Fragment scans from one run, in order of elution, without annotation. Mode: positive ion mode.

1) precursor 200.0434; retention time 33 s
peak_mz,Height
84.959,19
106.991,17
116.929,17
116.976,24
120.953,51
122.949,25
128.957,17
138.958,75
140.047,24
140.961,39
141.982,20
148.952,22
152.958,19
156.967,100
158.971,27
161.094,18
170.960,17
174.979,88
176.980,51
187.977,17
192.986,30
193.984,21

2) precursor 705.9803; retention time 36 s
peak_mz,Height
268.992,5
365.105,5
383.922,5
398.870,5
410.881,5
422.882,6
426.360,4
492.235,5
506.842,4
530.765,4
540.001,7
542.503,5
554.781,6
556.848,5
568.722,5
602.016,15
619.582,5
622.010,5
644.007,100
645.012,10
685.982,6
705.984,14

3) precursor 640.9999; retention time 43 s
peak_mz,Height
213.178,35
272.945,36
292.970,38
318.992,47
436.874,33
446.108,45
456.807,34
460.779,34
480.751,39
483.882,39
484.700,32
485.313,37
493.461,35
507.791,33
512.803,34
518.789,40
532.708,37
562.062,34
582.018,35
602.020,100
603.027,60
619.983,40

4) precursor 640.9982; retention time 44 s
peak_mz,Height
251.943,22
292.917,24
324.949,27
380.805,22
380.863,33
428.817,24
437.838,23
446.849,33
458.001,24
461.146,28
466.833,24
466.949,26
474.868,23
507.823,22
520.030,26
527.103,25
527.295,25
602.022,100
603.029,33
603.131,22
604.012,36
620.770,24

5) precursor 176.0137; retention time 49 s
peak_mz,Height
75.080,22
106.991,41
107.007,21
114.058,20
114.951,22
116.979,22
121.088,22
122.948,21
130.065,21
132.005,16
133.981,16
138.956,26
139.948,30
140.961,19
142.986,21
152.977,24
156.963,100
157.963,23
163.002,21
164.980,22
168.169,21
168.961,19

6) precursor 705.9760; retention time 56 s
peak_mz,Height
169.137,5
456.021,5
459.999,8
495.831,5
509.782,5
511.390,5
514.551,5
515.778,5
518.006,5
562.007,5
582.002,6
582.116,6
588.772,6
599.904,5
602.019,7
603.258,5
637.231,5
644.010,100
645.004,16
646.021,7
657.991,5
705.983,19

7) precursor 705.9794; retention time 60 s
peak_mz,Height
110.971,6
128.000,9
138.052,6
221.749,6
382.327,6
446.932,6
472.835,6
492.967,6
504.098,6
507.948,6
528.560,8
537.491,8
550.752,7
599.013,7
602.030,21
602.146,9
644.010,100
644.106,6
645.015,20
665.360,7
685.983,7
705.978,18

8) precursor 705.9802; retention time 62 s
peak_mz,Height
84.970,7
158.964,4
169.016,4
196.014,4
429.423,4
458.257,5
458.832,4
463.493,6
489.847,5
490.820,4
502.939,5
532.351,5
546.813,4
571.760,6
582.007,5
602.014,20
620.829,5
644.010,100
645.014,15
646.010,6
688.006,5
705.983,13

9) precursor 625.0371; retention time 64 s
peak_mz,Height
289.943,2
331.953,3
393.970,5
395.966,2
413.977,4
415.974,2
455.986,4
475.994,4
477.988,6
540.005,15
541.006,5
558.016,5
622.029,100
623.031,39

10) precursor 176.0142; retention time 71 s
peak_mz,Height
92.902,47
98.984,30
109.103,36
113.842,30
116.975,63
120.935,41
120.962,38
122.954,31
124.070,33
125.000,59
130.030,37
134.002,37
138.963,100
139.953,30
140.961,54
146.179,31
156.964,69
158.969,45
159.961,32
164.977,46
171.993,39
176.012,35

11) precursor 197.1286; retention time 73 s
peak_mz,Height
82.943,9
91.058,10
109.090,10
116.976,9
120.953,30
125.004,13
126.939,9
137.945,9
138.955,55
139.947,16
147.058,9
152.951,10
154.073,27
156.964,39
158.974,13
169.918,9
174.975,100
175.989,9
176.978,19
178.944,10
192.982,12
194.943,9

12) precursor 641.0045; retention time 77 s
peak_mz,Height
179.008,41
233.006,38
239.231,38
315.939,40
342.012,56
367.231,40
409.383,45
428.849,70
446.894,46
457.308,38
458.808,42
461.091,55
463.275,39
485.773,41
488.805,40
533.622,40
559.261,44
576.928,42
584.194,38
587.924,40
602.023,100
603.025,78

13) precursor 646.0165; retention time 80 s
peak_mz,Height
177.090,4
294.822,5
350.918,4
354.891,5
391.016,5
403.860,5
407.387,5
412.918,7
431.849,5
453.825,5
463.818,5
464.983,5
475.796,5
484.796,5
495.455,11
499.805,5
509.311,5
526.861,7
534.826,5
550.715,5
582.010,5
644.008,100

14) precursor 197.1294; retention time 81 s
peak_mz,Height
93.074,12
106.991,17
115.011,11
120.951,42
131.159,11
134.940,10
136.051,10
138.952,53
141.013,12
154.074,14
156.962,28
157.960,13
158.061,9
158.968,13
158.973,10
159.943,9
166.967,10
168.964,10
174.975,100
175.971,19
176.978,30
192.996,15

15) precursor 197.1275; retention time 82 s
peak_mz,Height
84.961,16
98.062,10
106.994,9
109.103,9
116.032,9
118.945,9
118.971,10
120.952,34
123.960,9
138.952,58
140.964,11
147.099,10
152.950,9
154.076,12
156.967,31
157.977,12
162.977,10
174.975,100
175.975,26
176.978,14
179.072,10
194.985,9

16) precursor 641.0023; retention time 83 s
peak_mz,Height
156.938,29
186.044,34
230.926,25
414.803,32
415.487,29
429.810,30
432.318,28
435.512,29
437.439,31
455.822,29
466.154,25
486.847,25
507.312,32
510.231,26
513.776,28
518.029,25
529.049,26
532.993,29
538.039,28
546.785,24
583.373,28
602.025,100

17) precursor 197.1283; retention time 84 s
peak_mz,Height
79.958,9
84.959,9
111.968,8
115.056,8
116.930,12
120.954,28
124.116,13
125.069,8
134.944,17
138.961,26
139.079,10
152.954,12
156.967,46
158.970,18
170.962,9
174.974,100
175.969,13
176.980,31
178.945,8
179.996,8
183.028,10
192.989,8

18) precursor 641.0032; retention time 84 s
peak_mz,Height
227.100,27
315.385,34
352.980,30
372.200,31
378.845,29
382.906,28
386.208,27
387.232,29
396.859,27
398.973,28
417.036,28
452.327,35
453.482,34
456.000,52
456.883,28
464.887,31
475.991,28
494.977,30
500.369,33
547.282,29
582.016,31
602.020,100

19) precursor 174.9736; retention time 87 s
peak_mz,Height
78.983,14
78.997,10
79.954,10
88.980,11
91.914,10
97.989,10
106.993,19
116.974,12
120.953,28
124.831,13
127.140,13
127.971,14
130.003,10
138.953,30
141.025,10
146.949,11
152.952,11
153.016,10
153.880,11
156.971,24
158.969,10
174.974,100

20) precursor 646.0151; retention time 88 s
peak_mz,Height
347.100,8
408.889,8
423.917,6
439.937,12
446.869,6
446.936,6
448.858,6
451.866,6
456.318,6
459.837,9
461.479,6
469.900,6
479.793,6
488.273,6
503.786,8
508.845,7
511.264,6
527.824,6
556.641,6
568.266,6
569.309,7
644.005,100

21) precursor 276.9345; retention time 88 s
peak_mz,Height
97.065,10
99.989,23
105.069,12
134.960,11
149.023,41
159.087,12
177.914,10
197.896,10
198.933,24
199.926,13
203.084,13
206.982,12
212.919,12
216.942,14
217.944,12
218.112,12
218.935,11
230.926,10
231.057,11
233.135,11
234.952,100
252.966,14

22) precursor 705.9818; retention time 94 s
peak_mz,Height
221.006,7
258.194,6
436.346,10
438.866,7
450.844,8
522.322,8
532.493,7
554.799,7
558.711,7
578.295,7
582.005,10
585.247,8
601.770,6
602.025,18
602.106,7
622.030,9
644.012,100
645.013,39
646.038,6
685.967,12
686.955,7
705.977,21

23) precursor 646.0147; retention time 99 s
peak_mz,Height
378.330,5
403.077,6
410.498,6
413.868,6
416.862,5
426.897,6
428.850,6
431.838,5
463.869,6
467.662,7
470.848,5
471.245,5
490.151,6
495.141,7
510.779,5
514.821,6
563.278,9
600.420,6
634.494,6
644.009,100
644.138,5
646.022,10

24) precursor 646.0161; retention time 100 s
peak_mz,Height
231.059,7
247.086,8
286.929,8
365.857,7
409.134,7
446.054,7
461.804,8
468.849,8
469.017,8
469.792,8
471.802,9
503.068,7
510.900,7
519.305,8
543.100,8
560.272,7
571.113,7
571.826,8
578.266,7
622.027,9
644.009,100
644.076,31

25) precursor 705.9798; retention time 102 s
peak_mz,Height
440.271,6
476.382,5
479.371,7
481.807,5
483.869,5
517.995,5
520.788,6
582.014,6
591.714,8
595.249,5
602.020,22
602.064,9
603.037,7
604.763,6
613.570,5
620.829,6
644.009,100
645.007,21
645.326,6
651.613,5
657.969,5
705.976,23

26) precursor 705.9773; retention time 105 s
peak_mz,Height
84.961,15
183.151,6
452.323,7
506.748,6
510.874,6
517.337,6
524.414,6
528.894,6
545.744,6
584.824,6
602.021,15
602.331,6
603.020,8
622.029,10
643.945,9
644.009,100
644.932,6
645.009,25
646.003,8
647.980,6
685.970,6
705.982,14

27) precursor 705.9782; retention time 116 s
peak_mz,Height
185.129,4
250.881,4
370.851,4
499.316,4
519.999,4
527.386,6
528.839,4
549.941,4
558.749,4
561.826,4
565.838,4
593.814,4
594.773,4
602.017,11
603.026,5
606.769,4
620.250,4
641.776,5
644.007,100
644.246,4
645.016,14
705.980,23

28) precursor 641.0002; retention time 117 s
peak_mz,Height
110.020,23
313.284,17
331.909,19
382.836,20
443.895,20
446.865,34
458.814,18
459.884,18
460.984,17
462.556,23
466.837,18
479.789,26
487.782,18
501.767,17
518.002,19
526.734,18
529.758,20
539.258,18
543.726,18
563.127,21
602.024,100
614.254,19

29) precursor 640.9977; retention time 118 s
peak_mz,Height
173.972,25
254.924,30
264.988,38
295.194,28
331.203,23
420.127,32
426.171,23
446.868,23
454.486,28
457.330,32
460.302,29
467.817,23
475.891,27
477.875,24
481.314,25
485.330,23
503.817,23
504.072,24
515.710,25
532.755,30
582.004,26
602.018,100

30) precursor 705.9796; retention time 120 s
peak_mz,Height
84.911,7
297.967,8
329.898,5
335.857,5
503.750,5
506.748,7
510.451,7
531.356,5
553.948,5
554.514,6
554.926,6
563.859,6
602.020,19
602.751,5
622.040,8
644.010,100
645.010,18
646.018,6
665.985,6
685.974,6
704.214,5
705.977,20

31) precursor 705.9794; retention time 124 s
peak_mz,Height
86.961,5
418.825,5
428.427,7
448.846,5
468.337,5
476.096,6
478.806,6
480.839,5
521.991,6
523.955,6
538.247,5
558.021,5
569.993,5
574.358,5
580.444,6
602.027,14
644.010,100
644.256,6
644.771,5
645.010,13
648.927,5
705.976,28

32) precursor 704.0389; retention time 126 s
peak_mz,Height
86.104,8
266.972,13
267.024,6
471.414,7
506.829,8
511.935,6
518.916,6
526.314,7
530.257,6
544.422,8
545.712,7
555.193,7
585.618,8
602.017,8
611.145,7
626.867,8
640.538,7
644.007,100
645.014,20
646.027,6
680.997,6
686.981,9

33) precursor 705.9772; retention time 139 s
peak_mz,Height
84.913,6
252.101,5
352.868,5
371.985,5
382.829,6
390.211,5
393.887,6
413.840,5
456.960,5
488.361,6
517.170,5
517.278,6
551.452,6
566.813,6
571.180,5
602.017,9
603.026,6
629.702,5
644.009,100
645.013,14
685.970,7
705.976,10

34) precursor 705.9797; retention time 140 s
peak_mz,Height
158.959,6
358.921,6
390.844,7
436.841,7
452.831,6
455.882,6
457.900,7
470.948,6
476.096,6
479.276,7
485.414,6
494.787,7
503.974,10
510.506,7
540.006,6
543.763,6
584.820,7
602.027,13
644.010,100
645.011,18
665.957,9
703.955,7

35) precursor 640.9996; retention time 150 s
peak_mz,Height
252.913,21
297.987,23
301.922,21
327.919,23
373.961,20
385.896,25
390.085,21
398.977,21
404.499,26
417.325,19
431.526,22
442.802,23
444.846,21
456.977,20
478.993,21
479.332,19
483.900,19
484.932,20
487.382,23
518.014,22
520.022,19
602.026,100

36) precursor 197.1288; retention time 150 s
peak_mz,Height
78.990,13
91.054,11
95.059,12
99.071,14
116.974,11
118.926,20
118.980,13
120.954,18
121.945,10
124.110,18
134.947,16
138.953,79
140.959,12
156.965,67
157.963,11
158.955,15
158.974,18
174.975,100
175.970,28
176.979,25
182.958,12
192.898,13

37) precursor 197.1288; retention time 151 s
peak_mz,Height
55.961,9
72.987,9
84.955,9
99.095,11
106.989,15
116.931,8
120.952,13
138.954,33
139.958,9
151.121,10
152.954,11
153.070,9
156.964,42
157.961,8
158.972,19
174.069,8
174.974,100
175.974,15
176.976,23
177.008,10
192.982,21
194.902,8

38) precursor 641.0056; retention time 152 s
peak_mz,Height
202.000,34
298.012,44
318.992,41
335.129,34
351.917,34
352.865,32
397.121,34
398.489,33
400.889,31
422.253,32
446.855,31
469.487,31
478.001,32
490.824,33
505.997,38
513.978,35
518.002,50
521.273,36
529.324,31
536.998,32
538.196,34
602.022,100

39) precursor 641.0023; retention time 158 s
peak_mz,Height
287.968,38
304.907,36
316.947,36
348.291,43
352.947,35
369.983,40
370.871,36
390.353,47
403.193,38
411.857,42
436.185,42
446.865,45
450.119,35
465.472,39
473.838,44
480.761,42
504.465,49
519.759,38
555.114,39
582.018,37
602.021,100
622.035,45

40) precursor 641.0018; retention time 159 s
peak_mz,Height
118.982,22
157.873,25
206.823,31
228.973,24
333.943,20
357.427,21
386.841,19
412.862,19
413.302,24
451.774,24
455.991,25
459.874,19
470.762,22
485.817,20
515.846,21
517.188,27
574.768,24
602.019,100
603.027,33
619.955,19
622.026,29
624.023,19

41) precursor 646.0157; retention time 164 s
peak_mz,Height
167.019,6
278.189,7
301.985,7
320.898,7
347.149,7
356.327,7
393.954,7
408.881,8
422.894,6
426.939,7
451.452,7
452.323,7
461.484,7
465.815,7
467.430,7
491.758,8
512.758,7
515.774,8
589.742,7
623.040,7
644.013,100
646.016,14

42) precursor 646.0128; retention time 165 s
peak_mz,Height
129.102,10
138.060,9
298.959,13
385.006,10
394.835,12
418.007,10
442.848,10
447.861,10
454.732,13
457.814,10
464.816,10
466.824,13
478.914,13
479.515,11
483.454,11
510.240,11
526.816,10
534.440,11
602.014,18
644.010,100
644.143,15
646.006,13

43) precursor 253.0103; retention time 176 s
peak_mz,Height
96.926,11
100.991,11
128.009,12
147.000,11
148.121,11
158.927,11
172.972,13
180.947,11
188.965,13
193.924,11
196.972,14
197.916,12
198.928,42
199.938,11
200.936,11
204.935,11
213.930,14
216.940,63
218.938,18
234.950,100
235.946,14
244.942,13

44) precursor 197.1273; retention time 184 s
peak_mz,Height
78.986,17
81.044,13
98.063,23
110.070,12
118.063,11
120.954,15
122.951,10
127.006,14
138.958,19
140.959,12
148.988,11
154.074,14
154.107,12
155.077,12
156.962,76
158.974,31
160.996,12
161.962,14
174.974,100
176.976,55
182.944,13
190.973,12

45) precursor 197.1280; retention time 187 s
peak_mz,Height
78.986,11
84.963,12
94.041,10
111.989,12
120.952,20
124.987,10
126.950,11
129.021,10
134.940,13
136.931,12
138.952,40
139.950,19
140.832,10
140.957,11
153.075,13
154.072,13
154.952,11
154.998,10
156.967,45
160.913,11
174.974,100
176.982,23

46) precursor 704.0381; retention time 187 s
peak_mz,Height
84.961,7
168.064,13
252.041,6
372.919,5
447.832,8
453.317,8
460.102,6
464.860,5
480.918,6
506.082,6
507.770,6
511.908,6
522.700,6
525.977,6
565.253,7
569.291,6
602.017,6
612.197,6
628.865,6
644.012,100
644.076,8
645.010,10

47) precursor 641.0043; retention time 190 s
peak_mz,Height
113.073,70
132.996,69
260.143,67
285.087,70
367.818,74
383.895,69
423.479,70
436.334,81
437.335,77
439.821,85
451.465,74
457.810,81
466.339,68
472.256,86
476.902,74
482.777,69
520.003,67
557.477,74
565.404,80
590.675,76
602.020,100
622.182,69

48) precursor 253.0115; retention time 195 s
peak_mz,Height
84.957,12
97.084,12
99.987,18
151.048,10
155.041,10
156.983,11
158.933,14
166.955,10
170.958,10
194.018,10
198.928,23
199.921,20
201.004,10
212.915,10
216.891,13
216.937,25
217.935,14
230.920,10
234.951,100
235.947,10
236.946,13
239.936,15

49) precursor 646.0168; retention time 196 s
peak_mz,Height
191.063,7
214.952,9
259.115,8
264.858,8
328.362,10
383.229,8
385.427,8
403.844,9
427.843,8
429.860,7
436.857,10
446.865,8
449.904,8
464.863,9
471.194,8
493.881,7
504.420,11
534.785,9
554.210,9
579.270,8
622.040,7
644.010,100

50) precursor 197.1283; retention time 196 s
peak_mz,Height
81.080,11
87.102,15
108.050,10
116.931,22
120.952,26
122.997,11
123.036,14
124.039,11
134.944,11
138.964,10
140.881,10
156.963,38
157.975,11
158.971,11
161.953,12
169.129,10
170.960,14
174.976,100
175.038,19
175.972,18
176.978,23
192.990,30

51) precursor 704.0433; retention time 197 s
peak_mz,Height
84.916,10
84.959,6
169.091,6
253.166,5
352.865,7
382.763,6
447.314,6
504.303,7
536.791,6
539.876,7
545.795,8
552.760,5
579.752,6
582.970,6
617.283,6
622.036,7
644.010,100
644.100,8
644.826,6
645.010,12
685.981,8
689.270,6

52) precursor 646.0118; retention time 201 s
peak_mz,Height
313.196,8
343.124,7
370.880,7
397.938,7
429.967,7
433.515,7
436.866,7
437.202,8
441.832,7
462.920,7
466.356,7
479.833,7
480.752,9
489.117,8
527.263,7
564.733,12
566.099,8
584.815,7
601.761,11
612.192,7
622.027,10
644.010,100

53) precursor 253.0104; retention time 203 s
peak_mz,Height
81.957,19
98.062,18
105.034,18
115.965,14
130.039,18
150.065,16
167.917,16
176.927,17
184.065,15
185.908,16
188.977,15
195.919,15
198.904,15
198.930,40
210.966,15
216.936,27
234.950,100
235.934,16
235.958,34
239.930,32
242.919,17
253.008,18

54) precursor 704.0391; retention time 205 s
peak_mz,Height
159.105,7
179.911,7
206.969,6
382.836,7
441.870,8
466.867,7
477.823,13
479.841,10
483.283,7
517.346,8
517.902,7
518.459,8
520.765,7
548.813,6
575.087,6
582.005,7
602.029,12
610.776,6
617.130,7
622.022,8
644.010,100
645.016,13

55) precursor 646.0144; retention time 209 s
peak_mz,Height
241.067,9
281.111,10
295.276,9
350.892,10
373.770,8
383.047,9
431.836,11
433.126,8
434.778,10
436.820,8
438.750,9
455.521,9
456.858,13
493.762,9
496.805,9
497.914,9
507.290,9
535.038,8
539.428,9
563.264,9
643.363,9
644.010,100

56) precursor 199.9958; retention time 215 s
peak_mz,Height
101.946,10
106.067,11
106.991,18
107.949,10
109.099,11
120.957,25
131.978,12
134.941,20
138.957,25
139.950,38
140.958,27
154.947,10
156.962,27
157.963,12
157.979,13
158.968,42
167.039,11
174.974,100
176.980,59
177.972,9
192.985,21
194.914,9

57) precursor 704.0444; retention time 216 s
peak_mz,Height
102.055,10
186.082,7
245.071,7
439.345,8
461.159,8
469.758,9
504.581,8
506.838,12
508.822,8
514.835,9
519.582,8
553.447,8
555.915,7
559.313,8
562.274,10
611.720,10
631.983,7
644.011,100
644.100,13
645.010,28
646.031,9
679.898,8

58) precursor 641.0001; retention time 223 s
peak_mz,Height
140.000,36
214.125,36
265.917,40
311.058,40
316.742,38
346.220,37
429.110,49
454.808,41
455.979,53
458.819,44
459.974,43
478.080,40
483.331,43
483.839,37
508.356,40
517.993,38
521.305,38
525.854,49
542.017,49
545.870,42
602.022,100
603.000,40

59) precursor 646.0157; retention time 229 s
peak_mz,Height
153.100,7
244.105,7
312.065,7
339.884,9
369.968,8
388.983,9
412.829,8
417.784,8
420.335,9
450.798,9
457.823,8
476.733,7
509.307,8
514.813,8
518.002,8
523.882,8
538.349,9
614.723,8
622.031,8
642.688,8
644.010,100
646.013,7

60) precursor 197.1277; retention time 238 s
peak_mz,Height
84.961,9
94.940,8
98.060,8
120.951,10
138.953,34
139.018,8
140.957,8
141.954,8
143.981,8
151.936,8
152.954,8
156.963,33
157.960,18
170.975,8
174.973,100
175.973,11
176.921,8
176.981,14
180.108,8
186.934,8
190.956,8
192.982,16

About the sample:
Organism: Homo sapiens
Mass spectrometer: maXis
Preparation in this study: Breast milk extracted with different solvents; C18 reversed-phase UHPLC, Bruker maXis Impact, positive mode LC-MS/MS.
Study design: Human breast milk was extracted with different solvents to compare extraction efficiency for untargeted metabolomics. Runs include blanks, dilution tests and solvent screen samples.
Dilution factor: 100
Method: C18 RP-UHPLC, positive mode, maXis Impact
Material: breast milk
Project: Breast Milk metabolomics - Solvent Screen
Keywords: Breast Milk
